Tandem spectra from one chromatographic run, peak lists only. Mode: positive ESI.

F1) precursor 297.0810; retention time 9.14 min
Very strong (> 50 %): 266.9973, 283.0313 | Strong (20–50 %): 225.0424, 267.9979, 281.0468 | Medium (5–20 %): 121.1024, 134.0934, 226.0466, 227.0197, 229.0243, 247.0103, 248.9841, 251.1837, 264.9814, 265.0247, 266.0192, 268.9978, 282.0495, 284.0331, 285.0259, 295.2114

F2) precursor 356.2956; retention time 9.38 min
Very strong (> 50 %): 117.0357, 119.0502, 133.0687, 193.1497, 249.1702, 354.4050 | Strong (20–50 %): 115.0577, 116.0476, 147.0808, 150.0117, 151.0776, 176.0574, 223.0887, 257.1620, 270.2234, 290.2885

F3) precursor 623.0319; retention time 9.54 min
Very strong (> 50 %): 540.0049, 623.0314 | Strong (20–50 %): 393.9688, 455.9856, 475.9927, 477.9879, 558.0163 | Medium (5–20 %): 287.9471, 289.9420, 291.9371, 331.9507, 351.9608, 395.9694, 413.9750, 415.9737, 457.9829, 541.0120 | Weak (≤ 5 %): 125.9914, 247.9306, 269.9348, 311.9454, 333.9474, 353.9543, 373.9630, 391.9817, 416.9622, 494.0053, 559.0189

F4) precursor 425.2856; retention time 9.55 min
Very strong (> 50 %): 425.2845 | Medium (5–20 %): 117.0544, 127.0163, 241.1133, 324.3197 | Weak (≤ 5 %): 95.0856, 112.0801, 171.0047, 183.0488, 189.0118, 229.0491, 282.2740, 320.1598

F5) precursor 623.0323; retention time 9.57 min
Very strong (> 50 %): 540.0049, 623.0314 | Strong (20–50 %): 393.9701, 475.9919, 477.9893, 558.0157 | Medium (5–20 %): 289.9419, 331.9524, 351.9590, 413.9768, 415.9703, 455.9843, 457.9803, 541.0064 | Weak (≤ 5 %): 329.9571, 352.9442, 353.9550, 373.9636, 395.9652, 478.9882, 559.0138

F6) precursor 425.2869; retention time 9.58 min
Very strong (> 50 %): 425.2879 | Medium (5–20 %): 223.1126, 324.3210 | Weak (≤ 5 %): 95.0876, 131.0098, 176.0544, 192.0748, 194.1469, 211.1053, 299.2581, 362.1588, 364.1856, 423.2246

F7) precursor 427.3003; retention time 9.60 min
Very strong (> 50 %): 427.3033 | Strong (20–50 %): 425.2834 | Medium (5–20 %): 324.3232 | Weak (≤ 5 %): 355.3123

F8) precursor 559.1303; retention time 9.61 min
Very strong (> 50 %): 559.1311 | Medium (5–20 %): 223.0619, 224.0605, 225.0574, 286.0084, 300.0610, 301.0576, 357.0665, 358.0700 | Weak (≤ 5 %): 208.0375, 210.0452, 226.0416, 226.0606, 227.0402, 228.0352, 229.1559, 267.9955, 282.0455, 285.0082, 287.0067, 288.0035, 299.0590, 302.0640, 305.0151, 306.0237, 355.0728, 356.0670, 359.0673

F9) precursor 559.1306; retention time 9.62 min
Very strong (> 50 %): 559.1315 | Medium (5–20 %): 223.0640, 225.0423, 227.0417, 301.0580, 357.0695 | Weak (≤ 5 %): 224.0632, 226.0451, 228.0471, 229.0211, 268.9935, 283.0474, 285.0110, 286.0129, 287.0057, 288.0107, 299.0607, 300.0599, 302.0562, 303.0256, 303.0481, 305.0180, 355.0711, 356.0734, 358.0667, 359.0674, 361.0216, 373.0955

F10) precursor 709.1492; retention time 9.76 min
Very strong (> 50 %): 709.1478 | Medium (5–20 %): 224.0627, 299.0601, 300.0707, 355.0684, 357.0646, 359.0248 | Weak (≤ 5 %): 119.0896, 223.0626, 225.0440, 227.0284, 231.0691, 287.0007, 298.0803, 301.0579, 356.0499, 373.0872, 375.0984, 430.0832, 457.2253, 473.0251, 647.4226, 707.1767, 707.4984

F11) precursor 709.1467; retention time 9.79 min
Very strong (> 50 %): 709.1462 | Medium (5–20 %): 161.0117, 198.8630, 223.0553, 309.0161, 432.1170, 438.1972, 646.2163 | Weak (≤ 5 %): 221.0499, 263.1414, 272.9554, 357.0704, 432.0930, 661.3438

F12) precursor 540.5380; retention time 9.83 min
Very strong (> 50 %): 256.2625, 283.2626, 284.2907, 311.2946, 540.5341 | Strong (20–50 %): 282.2771, 312.2959 | Medium (5–20 %): 133.1029, 257.2611, 258.2639, 271.1032, 281.2952, 285.2599, 285.2960, 299.3004, 302.3092, 355.0614, 461.2404, 479.2322, 499.2774 | Weak (≤ 5 %): 424.1023

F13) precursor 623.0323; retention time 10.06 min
Very strong (> 50 %): 540.0066, 623.0316 | Strong (20–50 %): 475.9922, 477.9898, 558.0157 | Medium (5–20 %): 290.9225, 329.9545, 331.9523, 349.9617, 351.9578, 353.9545, 393.9694, 395.9603, 413.9740, 415.9712, 455.9870, 457.9831, 478.9838, 541.0078 | Weak (≤ 5 %): 274.9305, 289.9418, 311.9513, 333.9514, 371.9665, 373.9677, 391.9794, 414.9626, 416.9701

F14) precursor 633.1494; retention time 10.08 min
Very strong (> 50 %): 633.1497 | Medium (5–20 %): 223.0629, 224.0652, 225.0498, 285.0098, 287.0035, 299.0610, 300.0628, 301.0604, 355.0668, 356.0715, 357.0681, 358.0681, 361.0263, 373.0937 | Weak (≤ 5 %): 167.0567, 226.0469, 227.0393, 286.0098, 302.0591, 303.0208, 305.0144, 359.0331, 359.0604, 360.0281, 362.0244, 375.0776, 431.0849

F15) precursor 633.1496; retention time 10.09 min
Very strong (> 50 %): 633.1497 | Medium (5–20 %): 223.0628, 225.0449, 285.0090, 287.0063, 299.0621, 300.0613, 301.0575, 355.0688, 356.0687, 357.0674, 358.0669, 361.0257 | Weak (≤ 5 %): 167.0558, 224.0630, 226.0445, 227.0402, 286.0082, 302.0582, 303.0184, 304.0181, 305.0145, 359.0263, 360.0304, 362.0264, 373.0960, 374.0918, 375.0757

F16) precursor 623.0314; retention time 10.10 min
Very strong (> 50 %): 540.0060, 623.0310 | Strong (20–50 %): 475.9945, 477.9879, 558.0185 | Medium (5–20 %): 331.9544, 351.9567, 355.0710, 393.9724, 413.9783, 415.9734, 416.9565, 455.9888, 457.9848, 541.0057 | Weak (≤ 5 %): 269.9361, 287.9461, 289.9433, 333.9482, 352.9535, 373.9648, 391.9747, 476.9911, 559.0168

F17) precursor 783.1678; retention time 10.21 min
Very strong (> 50 %): 783.1661 | Medium (5–20 %): 124.0858, 225.0403, 299.0611, 355.0685, 357.0637, 372.1002, 430.0860, 495.2700 | Weak (≤ 5 %): 112.0475, 223.0662, 224.0635, 226.0599, 227.0421, 259.1641, 285.0151, 300.0203, 300.0520, 302.0591, 348.9771, 355.0456, 359.0214, 361.0212, 375.0444, 429.0917, 439.1905, 607.3755, 781.1842

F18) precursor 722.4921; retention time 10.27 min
Very strong (> 50 %): 495.2646, 685.4348 | Strong (20–50 %): 551.3316, 607.3928 | Medium (5–20 %): 355.0736, 439.1993, 440.2071, 496.2672, 552.3369, 553.3337, 608.3981, 663.4539, 664.4722, 665.4576, 686.4273 | Weak (≤ 5 %): 232.9970, 251.1040, 333.1805, 357.0679, 375.1050, 421.2426, 437.1860, 441.1635, 463.2211, 497.2608, 563.3174, 609.4033

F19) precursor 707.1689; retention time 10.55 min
Very strong (> 50 %): 707.1678 | Medium (5–20 %): 223.0630, 225.0595, 285.0086, 299.0601, 300.0633, 301.0587, 355.0678, 356.0707, 357.0679, 359.0271, 360.0273, 361.0245, 373.0938, 431.0862 | Weak (≤ 5 %): 167.0571, 224.0629, 226.0451, 286.0092, 287.0049, 303.0182, 305.0223, 358.0667, 359.0615, 362.0265, 374.0834, 375.0728, 430.0882

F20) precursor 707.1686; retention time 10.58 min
Very strong (> 50 %): 707.1693 | Medium (5–20 %): 223.0627, 285.0097, 299.0602, 300.0619, 301.0591, 355.0691, 356.0700, 357.0664, 358.0685, 359.0265, 360.0280, 361.0255 | Weak (≤ 5 %): 167.0548, 224.0635, 225.0549, 226.0443, 227.0405, 286.0108, 287.0078, 302.0611, 362.0240, 371.0999, 372.1017, 373.0979, 375.0774, 430.0887, 431.0856

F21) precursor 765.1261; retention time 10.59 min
Very strong (> 50 %): 707.1692, 708.1713 | Strong (20–50 %): 709.1722 | Medium (5–20 %): 710.1728 | Weak (≤ 5 %): 355.0695, 418.9886, 467.1042, 711.1715

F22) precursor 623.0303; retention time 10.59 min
Very strong (> 50 %): 540.0067, 623.0331 | Strong (20–50 %): 393.9670, 475.9912, 477.9893, 558.0176 | Medium (5–20 %): 289.9458, 290.9261, 291.9393, 311.9469, 331.9499, 413.9824, 415.9758, 455.9897, 478.9814, 541.0099 | Weak (≤ 5 %): 247.9331, 287.9481, 351.9554, 353.9581, 371.9681, 395.9639, 414.9754, 457.9772, 539.9520, 542.0148, 602.0283

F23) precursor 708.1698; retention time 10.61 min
Very strong (> 50 %): 708.1700 | Medium (5–20 %): 223.0633, 225.0611, 299.0624, 301.0594, 355.0676, 356.0706, 357.0667, 358.0672, 361.0250 | Weak (≤ 5 %): 167.0553, 224.0632, 226.0443, 227.0398, 285.0074, 286.0089, 287.0060, 300.0645, 302.0600, 359.0336, 359.0642, 360.0296, 362.0248, 363.0237, 373.0967, 375.0769, 431.0865, 432.0840

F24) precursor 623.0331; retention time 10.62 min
Very strong (> 50 %): 540.0075, 623.0323 | Strong (20–50 %): 393.9695, 413.9748, 415.9712, 455.9836, 475.9901, 477.9858, 558.0143 | Medium (5–20 %): 204.9695, 287.9493, 289.9429, 291.9364, 311.9481, 331.9554, 333.9462, 351.9624, 352.9483, 353.9561, 373.9617, 395.9635, 457.9876, 478.9794, 541.0187 | Weak (≤ 5 %): 185.9505, 269.9364, 354.9481, 559.0206

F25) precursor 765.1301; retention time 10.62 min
Very strong (> 50 %): 707.1696, 708.1672, 709.1703 | Medium (5–20 %): 299.0586, 356.0683, 418.9915, 710.1780 | Weak (≤ 5 %): 111.0396, 231.0696, 248.0354, 313.0346, 360.0227, 372.0963, 373.1027, 415.0424, 467.1060, 476.9949, 501.2021, 707.0789, 709.0658, 711.1561

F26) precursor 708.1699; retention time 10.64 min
Very strong (> 50 %): 708.1686 | Medium (5–20 %): 225.0589, 285.0082, 299.0626, 301.0591, 356.0719, 357.0666, 358.0720, 360.0287, 361.0260 | Weak (≤ 5 %): 223.0641, 224.0625, 227.0393, 287.0098, 300.0636, 302.0593, 303.0186, 303.0632, 355.0697, 359.0257, 359.0623, 362.0296, 363.0298, 373.1061, 374.0983, 431.0884, 432.0804, 433.0846

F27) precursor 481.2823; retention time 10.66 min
Very strong (> 50 %): 481.2874 | Medium (5–20 %): 99.0445, 150.0863, 413.2679, 423.2447 | Weak (≤ 5 %): 149.0981, 175.1074, 176.0502, 223.0131, 299.2532, 301.1405, 327.0445, 343.2178, 434.2120, 451.2820, 479.3288

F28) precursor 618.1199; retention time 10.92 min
Very strong (> 50 %): 540.0019, 615.5781, 618.1199 | Strong (20–50 %): 225.0606, 477.9866, 558.0155, 559.5194 | Medium (5–20 %): 176.0658, 223.0587, 224.0735, 226.0516, 227.0373, 228.0315, 265.9450, 287.9442, 299.0621, 300.0647, 301.0587, 302.0584, 359.0561, 393.9763, 413.9850, 415.9684, 455.9866, 457.9819, 475.9908, 560.5211, 616.5748

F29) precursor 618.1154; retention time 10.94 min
Very strong (> 50 %): 540.0094, 618.1181 | Strong (20–50 %): 331.9526, 477.9807, 558.0114, 559.5159, 560.5218, 615.5777, 616.5807 | Medium (5–20 %): 125.9939, 223.0601, 225.0484, 226.0404, 289.9379, 290.9269, 299.0626, 300.0620, 301.0557, 302.0563, 303.0526, 357.0636, 358.0704, 391.9661, 413.9868, 415.9695, 455.9811, 457.9763, 475.9946

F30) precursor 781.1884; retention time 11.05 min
Very strong (> 50 %): 781.1874 | Medium (5–20 %): 223.0637, 285.0087, 299.0603, 300.0636, 301.0600, 355.0676, 356.0650, 357.0648, 359.0296, 360.0275, 431.0791 | Weak (≤ 5 %): 167.0536, 225.0423, 281.0478, 286.0148, 297.0835, 298.0826, 302.0539, 358.0670, 359.0650, 359.9747, 361.0233, 371.1087, 372.1049, 375.0826, 430.0845, 649.0194

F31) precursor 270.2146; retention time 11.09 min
Very strong (> 50 %): 225.1580 | Strong (20–50 %): 168.0999, 207.1432, 224.1282, 226.1441 | Medium (5–20 %): 110.0904, 124.0784, 131.0605, 138.0927, 140.1125, 141.0934, 152.0533, 152.1100, 167.0661, 167.1023, 169.0793, 179.1164, 189.1281, 196.1353, 197.1369, 204.1144, 225.1290, 230.1317

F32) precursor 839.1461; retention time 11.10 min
Very strong (> 50 %): 781.1890, 782.1872 | Strong (20–50 %): 783.1867 | Medium (5–20 %): 784.1867, 785.1851 | Weak (≤ 5 %): 359.0559, 541.1159

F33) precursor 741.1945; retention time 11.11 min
Very strong (> 50 %): 299.0609, 359.0272 | Strong (20–50 %): 167.0543, 225.0411, 239.0931, 300.0612 | Medium (5–20 %): 149.0427, 168.0549, 240.0960, 281.0522, 301.0567, 341.0161, 344.9761, 355.0662, 356.0691, 360.0271, 361.0280, 415.0380, 416.0322, 429.0815 | Weak (≤ 5 %): 221.0857, 227.0399, 268.9789, 303.0178, 342.9956, 345.9749, 417.0377, 503.1112

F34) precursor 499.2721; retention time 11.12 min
Very strong (> 50 %): 499.2707 | Medium (5–20 %): 409.2515, 437.1984, 497.2835 | Weak (≤ 5 %): 120.0763, 278.0113, 301.1740, 441.3052

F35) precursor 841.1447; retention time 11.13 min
Very strong (> 50 %): 781.1888, 782.1886, 783.1887 | Strong (20–50 %): 784.1893 | Medium (5–20 %): 785.1864, 841.1519 | Weak (≤ 5 %): 359.0560, 468.0957, 541.1217, 542.1155, 782.0258, 784.1115, 786.1840

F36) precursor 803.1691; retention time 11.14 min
Very strong (> 50 %): 359.0553, 467.0999, 541.1229 | Strong (20–50 %): 468.0970, 469.1001, 542.1135 | Medium (5–20 %): 211.0199, 239.0972, 285.0362, 299.0625, 355.0604, 360.0536, 361.0521, 470.0942, 541.0502, 543.1161, 544.1104, 615.1363, 616.1376 | Weak (≤ 5 %): 223.1460, 260.0230, 300.0696, 362.0197, 366.2147, 366.6528, 441.2984, 543.0811, 617.1248

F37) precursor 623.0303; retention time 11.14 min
Very strong (> 50 %): 540.0068, 623.0325 | Strong (20–50 %): 393.9668, 455.9875, 477.9877, 558.0185 | Medium (5–20 %): 168.9582, 254.9334, 287.9420, 289.9453, 291.9518, 308.9414, 311.9482, 331.9607, 333.9446, 336.9449, 349.9692, 353.9619, 413.9679, 415.9752, 457.9788, 475.9930, 494.0111, 497.9981, 499.2668, 541.0024, 541.0319, 621.4192

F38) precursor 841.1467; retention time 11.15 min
Very strong (> 50 %): 781.1873, 782.1852, 783.1841 | Strong (20–50 %): 784.1917, 785.1804 | Medium (5–20 %): 782.0835, 786.1857, 841.1589 | Weak (≤ 5 %): 176.0648, 202.9920, 541.1194, 542.1179, 787.1912

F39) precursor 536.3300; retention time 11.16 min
Very strong (> 50 %): 282.2761 | Strong (20–50 %): 253.0389, 309.1039, 365.1646 | Medium (5–20 %): 281.2979, 283.2770, 299.3029, 366.1691, 497.2734, 499.2693 | Weak (≤ 5 %): 148.1241, 176.0364, 203.0679, 251.0472, 254.0481, 279.1221, 300.2952, 310.1072, 327.1095, 361.1483, 381.2791, 390.2052, 401.0808, 416.9869, 421.2179, 469.2336, 489.2633, 490.2607

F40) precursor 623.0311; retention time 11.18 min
Very strong (> 50 %): 540.0042, 623.0333 | Strong (20–50 %): 413.9755, 415.9740, 475.9906, 477.9900, 558.0185 | Medium (5–20 %): 125.9912, 158.9648, 221.0623, 247.9382, 248.9812, 269.9385, 278.0770, 289.9333, 309.9514, 312.0106, 331.9463, 333.9556, 351.9620, 353.9649, 393.9666, 414.9603, 455.9839, 457.9758, 477.0041, 478.9892, 541.0029

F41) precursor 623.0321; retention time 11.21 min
Very strong (> 50 %): 540.0044, 623.0362 | Strong (20–50 %): 393.9721, 413.9677, 455.9869, 475.9951, 477.9904, 558.0167 | Medium (5–20 %): 204.9729, 212.9187, 243.9471, 269.9368, 271.9339, 287.9490, 289.9415, 309.9449, 329.9566, 351.9573, 352.0179, 373.9644, 395.9669, 415.9693, 435.9693, 457.9756, 493.9997, 520.0107, 541.0016, 559.0043

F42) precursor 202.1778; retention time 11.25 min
Very strong (> 50 %): 188.0421 | Strong (20–50 %): 106.0625, 159.0941, 164.0421, 189.0417 | Medium (5–20 %): 110.0453, 136.0198, 170.0916, 175.1271

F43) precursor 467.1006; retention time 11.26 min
Very strong (> 50 %): 467.0999 | Medium (5–20 %): 261.0733, 439.0612 | Weak (≤ 5 %): 169.0609, 215.0315, 219.1029, 261.1322, 343.0244, 354.1527, 386.1122, 465.2314

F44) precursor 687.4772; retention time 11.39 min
Very strong (> 50 %): 223.0642, 225.0443, 299.0608, 355.0704 | Strong (20–50 %): 224.0658, 300.0607, 356.0673, 357.0655, 359.0273, 405.2262, 515.3594, 685.4386, 687.4821 | Medium (5–20 %): 226.0409, 227.0146, 281.0527, 285.0190, 286.0056, 297.0825, 298.0816, 301.0562, 358.0645, 360.0310, 371.0995, 374.0759, 429.0875, 430.1039, 431.0875

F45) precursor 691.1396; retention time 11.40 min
Very strong (> 50 %): 691.1389 | Medium (5–20 %): 223.0635, 225.0442, 299.0613, 300.0588 | Weak (≤ 5 %): 182.1303, 226.0422, 228.0380, 251.0345, 286.0037, 287.0056, 297.0856, 301.0565, 302.0656, 355.0637, 356.0656, 357.0600, 359.0340, 361.0236, 373.0889, 375.0735, 429.0834, 431.0762, 432.0824, 437.1904, 593.5383, 687.4836, 688.4903

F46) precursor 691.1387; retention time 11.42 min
Very strong (> 50 %): 691.1384 | Medium (5–20 %): 299.0618, 301.0587 | Weak (≤ 5 %): 101.0768, 167.0587, 223.0640, 224.0635, 225.0433, 226.0466, 239.0995, 283.0494, 285.0052, 287.0029, 300.0611, 303.0560, 355.0708, 356.0658, 357.0674, 358.0676, 359.0293, 361.0264, 371.1008, 372.0967, 373.0938, 374.0837, 375.0864, 429.0844, 431.0850

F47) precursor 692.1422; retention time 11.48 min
Very strong (> 50 %): 692.1406 | Medium (5–20 %): 140.0720, 158.9613, 223.0652, 224.0620, 226.0429, 227.0305, 267.1315, 285.0125, 299.0549, 300.0618, 301.0557, 302.0538, 303.0565, 304.0132, 355.0587, 356.0625, 357.0806, 359.0705, 361.0188, 371.0979, 373.1072, 648.9611

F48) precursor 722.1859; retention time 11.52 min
Very strong (> 50 %): 722.1873 | Strong (20–50 %): 237.0789, 238.0851, 239.0761, 359.0260 | Medium (5–20 %): 167.0567, 225.0477, 240.0792, 249.1086, 285.0016, 298.0822, 299.0641, 301.0686, 311.0894, 311.1627, 355.0658, 356.0665, 358.0706, 358.1404, 360.0222, 360.9966, 362.0204, 371.0945, 373.1021, 415.0230, 453.0214, 519.2571, 685.4313

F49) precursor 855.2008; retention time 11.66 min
Very strong (> 50 %): 855.2084 | Strong (20–50 %): 356.0708 | Medium (5–20 %): 176.0655, 285.0046, 299.0608, 301.0553, 355.0689, 357.0616, 358.0627, 359.0255, 372.1034 | Weak (≤ 5 %): 168.0536, 225.0384, 251.0312, 281.0471, 297.0369, 300.0561, 302.0453, 360.0315, 361.0286, 373.0927, 648.9654

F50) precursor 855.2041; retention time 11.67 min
Very strong (> 50 %): 855.2059 | Medium (5–20 %): 299.0610, 355.0683, 356.0713, 357.0739, 373.1080 | Weak (≤ 5 %): 167.0542, 223.0608, 224.0632, 225.0397, 226.0382, 226.0698, 285.0125, 287.0085, 300.0558, 301.0602, 303.0263, 358.0687, 359.0291, 359.0660, 360.0298, 361.0203, 371.1030, 372.1006, 373.0750, 429.0870, 431.0879, 432.0833

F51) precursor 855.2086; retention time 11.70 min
Very strong (> 50 %): 855.2067 | Medium (5–20 %): 299.0605, 355.0686, 356.0697, 357.0671, 359.0274, 360.0294, 371.0999 | Weak (≤ 5 %): 167.0532, 223.0617, 224.0659, 225.0577, 239.0926, 285.0096, 286.0090, 287.0069, 300.0621, 301.0590, 358.0664, 361.0248, 372.1001, 373.0961, 374.0912, 375.0756, 429.0889, 430.0892, 431.0853, 447.1210

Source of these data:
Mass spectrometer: maXis
Method: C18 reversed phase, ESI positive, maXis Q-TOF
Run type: blank
Project: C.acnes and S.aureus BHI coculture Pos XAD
